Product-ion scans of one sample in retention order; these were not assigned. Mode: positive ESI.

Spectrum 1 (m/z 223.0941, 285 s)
strong (>30%): 223.0905
medium (5-30%): 147.1143 151.0237 159.9721 194.9602 207.0378 208.0279 209.0154

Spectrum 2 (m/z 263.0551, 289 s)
strong (>30%): 263.0530
medium (5-30%): 136.9303 147.0443 151.1112 154.9479 165.0104 178.1212 188.0258 191.0542 193.0124 196.0980 199.0308 203.1022 215.0115 221.1319 223.0565 225.0453 226.9935 232.0454 237.0561 240.0676 245.1546 249.0659 251.0505

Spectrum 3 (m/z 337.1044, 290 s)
strong (>30%): 337.1050
medium (5-30%): 97.9895 105.0334 123.1157 133.0995 140.9835 163.1088 169.0845 176.0195 193.0822 207.9823 220.9142 224.1069 255.1052 271.1102 282.0987 282.9678 283.0248 297.0167 303.9586 308.8989 317.1437

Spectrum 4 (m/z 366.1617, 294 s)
strong (>30%): 277.2155 357.1538 357.6649 366.1616
medium (5-30%): 84.0520 95.0935 121.0958 157.0867 168.1021 179.0849 198.0765 213.0972 230.0031 237.0300 261.2289 275.0433 277.1784 280.0490 288.9636 296.0667 303.0123 321.0490 321.0902 324.1401 325.1342 349.1688 357.1077 363.1589

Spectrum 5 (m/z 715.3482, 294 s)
strong (>30%): 715.3527
medium (5-30%): 121.0283 205.0215 259.0842 292.0724 317.0822 347.0923 364.0014 368.9202 379.0637 393.1229 402.9582 421.1509 432.1182 447.2869 468.3568 475.1376 493.1658 527.2489 552.1747 553.2969 553.3344 597.1575 635.1229 646.2780 681.0966 683.7761 712.3408

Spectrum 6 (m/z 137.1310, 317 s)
strong (>30%): 137.1325
medium (5-30%): 81.0689 95.0832 113.0445

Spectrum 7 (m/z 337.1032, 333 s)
strong (>30%): 122.0189 176.0183 180.9836 204.8868 207.0546 216.0209 238.1727 270.1411 271.0893 284.0696 284.9996 289.0069 312.1155 314.8728 328.0093 335.1758

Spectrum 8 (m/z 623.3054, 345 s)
strong (>30%): 323.1486
medium (5-30%): 204.9696 260.0567 324.1519 353.0858 437.0601 465.4005 485.7406 511.0665 517.9149 548.5884 553.3004
weak (<5%): 270.0012 324.1270 361.9360 398.1811 427.8257 442.1035 457.0312 521.1485 572.5229 603.9246 617.3352

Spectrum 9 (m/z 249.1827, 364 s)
strong (>30%): 249.1811
medium (5-30%): 93.0707 99.9838 146.0785 162.0051 163.0748 175.0970 185.0069 202.0440 203.0351 205.0441 207.0975 209.0242 211.9634 212.9953 219.0191 219.1921 223.0052 227.1509 228.0661 231.0535 232.0338 235.1759 238.0737 239.1704 247.0988
weak (<5%): 209.9683

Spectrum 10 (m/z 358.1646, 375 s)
strong (>30%): 358.1656
medium (5-30%): 79.0537 126.0325 147.0315 156.0367 177.0046 191.0206 203.0174 277.1383 313.0717
weak (<5%): 98.9731 112.9908 115.0393 116.9839 131.0019 153.0333 158.0415 162.0330 167.0211 170.9869 175.0319 200.0458 202.0648 233.0335 237.0534 293.0651 335.1931 337.1717

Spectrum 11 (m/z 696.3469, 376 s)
strong (>30%): 156.0363 353.2674 358.1638 358.6655 537.3009 696.3464
medium (5-30%): 81.0724 123.1181 135.1165 145.0502 147.0242 158.9961 163.1451 201.1659 228.0619 229.1419 243.2142 261.2200 262.2216 277.1345 279.2305 311.0770 335.2555 354.2719 359.1700 410.9518 538.3001 615.3223

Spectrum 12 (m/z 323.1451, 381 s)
strong (>30%): 254.0217 323.1469
medium (5-30%): 150.0154 161.0070 188.0930 194.0962 243.9081 254.9243 255.0305 258.8635 261.0733 272.0272 273.0401 274.0439 280.8924 311.9211

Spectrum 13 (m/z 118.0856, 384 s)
strong (>30%): 118.0852
medium (5-30%): 114.5555

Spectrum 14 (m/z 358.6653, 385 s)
strong (>30%): 358.6672
medium (5-30%): 79.0523 81.0348 92.0436 118.0305 121.0994 131.0859 149.0937 155.0265 156.0367 172.0272 177.0063 195.0277 196.1108 215.0283 219.0517 227.0276 228.0550 237.0255 277.1339 279.1332 293.0521 294.0446 311.0602 312.0723 317.1741 335.0641 335.2017

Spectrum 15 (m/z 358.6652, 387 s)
strong (>30%): 116.9814 130.9979 149.0121 156.0364 158.9950 277.1378 293.0531 311.0652 358.6664
medium (5-30%): 87.0246 93.0683 131.0840 150.0177 177.0104 191.0148 191.1476 192.0426 215.0610 219.0438 228.0520 233.0270 245.0308 281.1012 317.1748 318.2068 332.1357 349.1674 353.1989

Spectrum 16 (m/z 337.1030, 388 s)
strong (>30%): 337.1049
medium (5-30%): 117.0688 147.0440 165.0783 179.9558 187.1486 193.1633 200.9815 247.1272 261.2224 270.0739 270.1391 273.1845 276.0102 279.8916 285.0938 289.9425 291.1338 312.6962 313.1037 315.9218 317.9489 318.2960 323.1425 330.8534 335.1862 335.2220 335.2591

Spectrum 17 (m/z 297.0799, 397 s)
strong (>30%): 196.9802 225.0459 248.9964 265.0205 266.9953 282.0520 285.0324 295.2283
medium (5-30%): 194.9930 209.0409 213.9956 223.0235 228.9946 248.0192 267.9884 281.0584 283.0173 284.0304 285.0005 286.0096

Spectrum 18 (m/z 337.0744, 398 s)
strong (>30%): 337.0766
medium (5-30%): 133.9713 163.9863 194.0741 226.0297 227.0355 239.0938 255.8516 294.9918 296.9915 299.0636 309.1567
weak (<5%): 168.1041 332.9807

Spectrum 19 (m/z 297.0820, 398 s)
strong (>30%): 143.0937 158.0614 194.9974 225.0694 252.0153 266.9928 281.0480 282.0502 283.0315 285.0314
medium (5-30%): 172.9511 207.0952 209.0065 225.0349 227.0209 229.0168 238.9140 250.9297 251.0672 264.9902 265.0165 272.9483 283.2220 284.0311 284.9967 295.2235 297.0804

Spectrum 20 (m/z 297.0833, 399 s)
strong (>30%): 97.0988 133.0864 154.9976 213.9292 225.0391 233.1683 266.9930 269.1876 281.0520 283.0290 284.0415
medium (5-30%): 295.1461

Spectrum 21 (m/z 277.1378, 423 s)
strong (>30%): 277.1369
medium (5-30%): 79.0564 91.0500 95.0826 97.0290 109.0245 112.9900 116.9662 130.9976 134.9987 149.0073 149.0216 151.1044 156.0404 157.0552 158.9952 170.9943 173.0092 187.1305 191.0294 195.0089 217.0337 223.1683 235.0637 275.2762
weak (<5%): 196.1161 203.0257 218.0110

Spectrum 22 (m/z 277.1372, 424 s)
strong (>30%): 277.1375
medium (5-30%): 95.0840 110.0995 119.0134 121.1030 131.0041 149.0091 149.1328 151.9709 156.0385 162.9931 165.0441 167.0223 170.9953 195.0038 203.0192 237.0513 250.9118
weak (<5%): 186.9238 192.0161 254.9520

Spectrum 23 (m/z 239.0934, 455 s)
strong (>30%): 239.0941
medium (5-30%): 84.9578 95.0859 114.9439 118.9170 167.0526 190.1014 217.0995 221.0841
weak (<5%): 102.9663 126.9808 133.0634 149.9906 153.9484 159.9102 176.9512 181.1091 209.0169 215.0161 216.0566 220.1774 223.0612

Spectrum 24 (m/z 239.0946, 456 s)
strong (>30%): 239.0934
medium (5-30%): 80.9502 136.9144 139.1125 156.9757 160.0223 163.0402 169.9885 178.0918 181.1200 192.9743 193.0081 193.1238 201.8642 219.1764 221.1514 223.0772 223.9277 223.9778 224.9465 230.1395 232.9182 236.9763
weak (<5%): 149.0447

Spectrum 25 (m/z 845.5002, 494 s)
strong (>30%): 845.4978
medium (5-30%): 104.0389 118.0747 131.0702 244.9214 260.7267 267.1204 267.1652 309.1812 313.2713 314.2831 357.0141 392.7144 430.2112 448.0821 453.2112 494.9229 519.1330 523.3763 524.4500 535.3108 589.3614 685.4702 718.0145 735.4089 767.2115 807.9733 842.9843

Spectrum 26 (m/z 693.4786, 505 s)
strong (>30%): 693.4763
weak (<5%): 89.0589 148.0471 258.1124 335.2634 341.1962 344.1352 351.9259 373.4353 381.9099 385.4527 387.9933 393.9021 442.2292 500.2213 510.3877 519.8941 525.2872 528.3201 531.2596 609.1293 631.5419 669.2327 673.4274 677.4361 682.3112 690.5515 691.1304

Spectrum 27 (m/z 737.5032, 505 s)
strong (>30%): 737.4985
medium (5-30%): 89.0582 133.1017 148.0484 174.0544 182.0317 230.9415 235.9470 296.9349 338.9799 383.8098 395.0124 397.7996 411.6516 437.9354 454.9751 520.0502 531.1871 560.7478 580.6757 590.9913 621.4629 665.0468 733.5648 735.4650
weak (<5%): 539.7365

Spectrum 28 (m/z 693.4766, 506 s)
strong (>30%): 693.4750
weak (<5%): 134.0885 143.0334 167.0386 212.8931 231.1382 273.1581 326.0700 329.2069 355.2734 381.2765 442.8182 497.3362 503.3535 511.1964 513.4003 514.3517 537.1165 573.9424 591.2622 609.8182 610.1411 673.4261 685.8823 690.5471

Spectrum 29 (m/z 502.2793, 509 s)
strong (>30%): 374.1600 502.2848
medium (5-30%): 172.9971 175.0247 224.0842 256.0920 278.9313 287.1124 292.9445 293.1337 293.9503 299.9791 346.1448 349.1614 374.6741 375.1542 385.1958 388.0354 396.1490 414.9659 427.0013 459.2076 462.1654 478.8661 497.2063

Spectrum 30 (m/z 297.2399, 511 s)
strong (>30%): 297.2412
medium (5-30%): 81.0682 125.0949 170.9580 268.9501

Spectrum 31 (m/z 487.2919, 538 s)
strong (>30%): 263.0425 319.1117 375.1701 376.1805 431.2350 432.2321 487.2867
medium (5-30%): 95.0850 136.0548 147.1150 152.0587 163.0488 183.0842 242.9577 254.8189 281.0593 319.7828 320.1227 416.2084 426.8687 433.2338 435.0893 446.6744 448.0545 485.0384
weak (<5%): 362.9369 467.3124 485.2529

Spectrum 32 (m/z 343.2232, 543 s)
strong (>30%): 343.2268
medium (5-30%): 105.0674 147.1167 155.0610 156.8460 241.0999 277.2159 287.0547 297.2227 299.8000 313.1124 341.1646

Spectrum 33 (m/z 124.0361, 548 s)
strong (>30%): 124.0865
medium (5-30%): 123.0788 123.1211 123.9611 123.9744 124.0291

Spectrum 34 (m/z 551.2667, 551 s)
strong (>30%): 551.2657
weak (<5%): 205.0455 235.9798 253.1673 352.1827 369.1369 376.1616 405.1542 409.2412 421.2130 433.2069 434.1801 436.2864 445.2178 449.1889 449.2338 450.2411 460.2293 461.2379 463.2094 466.2450 511.2338 521.2320 523.2683 523.2910 533.2553 534.2877 549.2520

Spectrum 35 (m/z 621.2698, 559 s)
strong (>30%): 621.2733
medium (5-30%): 433.2006 445.1988 547.2352 548.2373 593.2685
weak (<5%): 222.0768 339.1067 353.1173 360.9187 372.1745 405.1971 416.1671 422.2231 427.9069 446.2067 473.2047 475.2169 489.7781 493.2228 493.2575 505.2374 521.2573 522.2523 524.9075 526.2014 530.3165 549.2503

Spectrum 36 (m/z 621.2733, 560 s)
strong (>30%): 621.2703
medium (5-30%): 431.1925 433.2014 447.2217 519.2307
weak (<5%): 391.1730 404.1958 405.2100 418.1813 432.0074 432.2278 446.2122 449.2295 462.1951 474.2080 475.2138 487.1588 502.2125 503.2467 506.2405 517.7314 521.2539 547.2249 548.2574 549.2676 550.2573 593.2824 594.2823

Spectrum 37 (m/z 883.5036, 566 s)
strong (>30%): 883.4989
medium (5-30%): 347.0940 461.1983 465.2348 466.1618 538.4179 627.1889 659.3521 660.3821 668.1345 710.1653 721.4708
weak (<5%): 164.9880 173.0127 337.0974 365.1128 373.8597 417.2625 430.1551 465.1782 521.4225 551.2422 627.2966 662.3637 766.5516 767.0490 827.5041 868.1959

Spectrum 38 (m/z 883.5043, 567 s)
strong (>30%): 883.5064
medium (5-30%): 198.9796 215.0561 259.0485 314.2726 349.0992 399.1251 422.0750 483.7977 519.3977 520.4130 588.2994 603.4440 638.8297 683.2059 716.7101 721.4423 743.4374 756.1215 825.5331 837.7967 866.5159 877.4797
weak (<5%): 347.0975 453.9831 596.7692

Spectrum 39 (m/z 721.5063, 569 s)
strong (>30%): 721.5084
medium (5-30%): 281.1751 541.3834 542.3793
weak (<5%): 79.0576 100.1202 121.1034 205.0439 240.1304 277.2102 335.2555 336.2594 377.2482 401.1717 425.1694 445.9891 507.8476 535.2554 537.4151 543.3914 560.4045 563.9165 581.7777 598.7859 642.8398 679.7933 700.5643 710.9893

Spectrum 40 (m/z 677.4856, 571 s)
strong (>30%): 677.4835
medium (5-30%): 363.2216 487.7721
weak (<5%): 109.0975 168.0266 265.8616 277.0494 343.1104 438.2014 457.1949 458.3245 532.3476 539.2441 548.4013 605.2382 615.5753 632.9501 674.4866

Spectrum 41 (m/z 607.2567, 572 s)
strong (>30%): 607.2584
medium (5-30%): 107.0903 269.9251 431.2198 473.1996 475.2126 476.2399 502.2420 502.2785 547.2398 548.2446 549.2378 604.4236
weak (<5%): 202.9923 350.2479 374.9592 418.2161 444.9986 446.2183 459.1253 459.1994 460.3025 491.2404 550.2712 571.7348 587.4670 602.7307 605.7313

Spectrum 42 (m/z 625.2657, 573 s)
strong (>30%): 465.2295 625.2632
medium (5-30%): 109.1108 116.0589 231.1762 310.0120 313.2955 335.2707 354.2346 371.1647 421.2326 451.2174 452.2371 466.2328 467.2495 493.2609 497.2132 503.2414 522.2667 523.2243 523.2789 524.2479 537.6051 538.2580 565.2543 566.2464 611.4829 622.0172

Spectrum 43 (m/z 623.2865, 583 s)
strong (>30%): 623.2922
medium (5-30%): 145.0415 351.1728 433.1642 433.2252 447.1922 448.1834 449.2276 461.1950 463.2061 476.2042 477.2122 478.2344 489.2218 490.1889 490.2273 503.2496 504.1880 507.2272 521.2000 521.2637 522.8392 551.2798 559.2414 560.2285 577.2483 605.2701 606.2740

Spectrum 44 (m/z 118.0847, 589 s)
strong (>30%): 118.0841
medium (5-30%): 98.9729
weak (<5%): 97.0086

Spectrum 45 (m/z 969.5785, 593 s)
strong (>30%): 969.5848
medium (5-30%): 348.1136 551.2816 713.3450 714.3344
weak (<5%): 159.1156 222.0651 230.2037 235.1673 253.1798 255.1488 267.0901 295.1742 365.1107 405.1214 417.2349 439.1900 444.2277 489.3249 497.3062 498.2769 619.7181 636.5488 659.3563 674.6687 780.1455 808.5254 900.9667

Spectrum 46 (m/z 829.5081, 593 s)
strong (>30%): 829.5165
medium (5-30%): 86.1048 147.1025 149.1264 177.0176 224.1372 225.1117 229.9484 235.1360 257.2066 294.0600 313.2655 333.2075 413.1942 468.2099 493.7688 507.3568 507.4245 508.4059 519.2974 529.3390 530.4082 551.2806 552.3131 651.4568 688.8140 813.5094 827.0536

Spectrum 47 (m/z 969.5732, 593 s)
strong (>30%): 969.5740
medium (5-30%): 659.3584 713.3299
weak (<5%): 140.0774 219.0592 293.2104 313.2785 349.2301 405.1461 423.2428 439.2007 498.3095 509.4121 606.4640 607.4874 629.3875 646.9302 660.3479 660.3974 714.3347 774.4293 807.4977 807.5476 830.5208 911.2512 930.9842 967.2385 967.5222

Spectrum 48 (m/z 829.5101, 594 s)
strong (>30%): 829.4987
medium (5-30%): 119.0836 133.0972 150.9977 158.0913 195.1361 217.1085 243.0949 267.0431 269.1693 313.2664 314.2714 331.2386 339.1779 452.9561 469.3605 507.3996 508.4262 509.4154 519.2930 520.2811 551.3148 642.2241 649.2446 777.1746 781.3546 790.5091 827.3389

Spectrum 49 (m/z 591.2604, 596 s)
strong (>30%): 591.2606
medium (5-30%): 473.2328 487.2523
weak (<5%): 81.0690 315.0878 352.3383 395.8460 415.1927 423.2494 428.2045 430.2050 443.2494 444.2423 445.2414 459.2255 460.2293 478.2357 488.2417 519.2336 519.2778 531.2386 532.2539 549.2654 559.2227 563.8564 575.2694 587.4865 589.2358

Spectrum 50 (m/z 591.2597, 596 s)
strong (>30%): 591.2611
medium (5-30%): 445.2371 459.2118 487.2430 488.2575
weak (<5%): 117.9590 213.1333 404.1988 430.2008 431.2171 432.2228 443.2299 444.1908 444.2294 459.2627 460.2160 471.1060 473.2318 489.2365 531.2361 532.2487 533.2553 535.2515 552.8939 575.2710 576.2702 589.2377 589.3885

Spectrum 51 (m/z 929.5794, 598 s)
strong (>30%): 507.4083
medium (5-30%): 111.1107 120.0899 201.0068 217.1600 219.0223 269.1812 313.2732 314.2743 332.2231 339.1798 403.2369 403.3934 413.1674 413.2119 414.2130 508.4089 509.4075 553.2548 587.3910 587.4689 695.4742 725.1528 749.5168 750.5275 778.0415 893.0853 912.6210

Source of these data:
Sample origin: Citrus medica
Instrument: maXis 4G
Study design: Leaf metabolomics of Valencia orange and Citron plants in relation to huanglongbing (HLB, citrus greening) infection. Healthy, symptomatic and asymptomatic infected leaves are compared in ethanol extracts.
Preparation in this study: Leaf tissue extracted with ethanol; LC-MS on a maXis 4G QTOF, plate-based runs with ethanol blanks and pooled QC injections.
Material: leaf
Strain: Citron
Extract: ethanol
Data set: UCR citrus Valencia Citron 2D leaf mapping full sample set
